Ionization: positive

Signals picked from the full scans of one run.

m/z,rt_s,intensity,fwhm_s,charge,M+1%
271.060,285,9.2e1,4,-,-
331.080,285,8.6e1,4,-,-
130.968,285,7.1e1,24,-,-
577.158,287,1.0e2,4,-,-
141.957,288,4.6e1,4,-,-
596.172,288,3.0e1,6,-,-
855.149,290,9.7e1,3,-,-
854.140,290,9.0e1,4,-,-
177.058,291,1.1e2,2,-,-
1234.325,292,1.1e2,3,1,45
330.077,292,7.3e1,4,-,-
796.137,292,2.5e1,4,-,-
433.102,292,1.6e1,4,-,-
1595.278,293,6.9e1,3,-,-
1543.395,293,4.2e1,4,-,-
786.188,293,1.7e1,7,-,-
793.190,293,1.1e2,6,-,-
649.085,294,3.9e1,4,-,-
139.987,295,1.1e1,6,-,-
596.141,296,2.2e1,4,-,-
182.193,296,7.3e1,3,-,-
712.256,296,6.7e1,3,-,-
717.172,296,3.9e1,3,-,-
823.172,296,1.1e1,4,-,-
169.987,297,1.8e1,6,-,-
154.990,297,2.3e1,3,-,-
355.117,298,7.8e1,4,-,-
158.963,298,1.1e2,9,-,-
113.965,299,7.1e1,19,-,-
111.980,299,2.1e1,7,-,-
110.018,299,1.7e1,6,-,-
112.016,300,2.8e1,8,-,-
141.961,301,6.1e1,18,-,-
182.971,301,1.4e1,6,-,-
139.026,301,8.1e0,5,-,-
186.963,301,3.0e1,5,-,-
110.023,301,1.5e1,6,-,-
661.185,302,5.4e1,5,-,-
701.168,302,9.6e1,5,-,-
169.976,302,1.4e1,4,-,-
332.084,303,2.0e1,4,-,-
656.177,303,3.1e1,4,-,-
158.966,304,1.1e2,3,-,-
114.984,304,7.2e0,3,-,-
692.198,305,2.1e1,4,-,-
347.075,305,9.2e1,4,-,-
171.994,305,1.3e1,3,-,-
493.125,307,4.6e1,4,-,-
159.972,307,1.4e1,5,-,-
100.507,307,1.0e1,6,-,-
787.220,308,7.4e1,4,-,-
882.211,308,8.1e0,4,-,-
159.964,309,1.1e1,5,-,-
963.342,309,7.1e0,4,-,-
128.953,310,6.2e1,25,-,-
639.190,310,9.6e1,3,-,-
115.973,311,1.7e1,4,-,-
494.154,311,9.9e0,4,-,-
184.983,312,1.3e1,3,-,-
578.167,312,1.0e1,3,-,-
113.967,313,5.8e1,3,-,-
209.157,313,1.0e2,4,-,-
393.186,313,6.6e1,3,-,-
463.123,314,1.1e2,3,-,-
551.258,314,1.4e1,2,-,-
393.194,314,5.3e1,3,-,-
332.071,314,2.3e1,5,-,-
263.972,315,4.7e1,3,-,-
768.391,315,8.1e0,3,-,-
858.173,315,3.3e1,3,-,-
891.174,316,5.8e1,2,-,-
550.234,316,3.0e1,3,-,-
186.948,316,2.1e1,4,-,-
110.017,316,1.4e1,5,-,-
145.931,317,1.1e1,4,-,-
401.162,318,4.5e1,6,-,-
115.969,319,1.7e1,3,-,-
772.198,319,1.6e1,8,-,-
508.122,320,7.6e1,3,-,-
1001.237,320,2.1e1,5,-,-
469.029,321,2.4e1,6,-,-
801.228,321,3.5e1,5,-,-
195.140,322,6.2e1,3,-,-
479.103,322,1.0e1,5,-,-
223.130,322,2.9e1,3,-,-
128.952,323,6.0e1,5,-,-
520.229,323,8.7e1,3,-,-
111.018,324,6.3e1,28,-,-
285.175,324,2.2e1,4,-,-
449.115,324,3.4e1,4,-,-
110.020,325,1.9e1,13,-,-
711.266,325,9.1e0,4,-,-
111.978,326,2.4e1,4,-,-
685.178,327,4.4e1,3,1,26
660.203,328,4.0e1,4,-,-
171.994,328,1.5e1,3,-,-
126.960,329,1.1e1,5,-,-
130.969,329,7.8e1,49,-,-
717.178,329,1.2e1,3,-,-
141.965,330,5.4e1,4,-,-
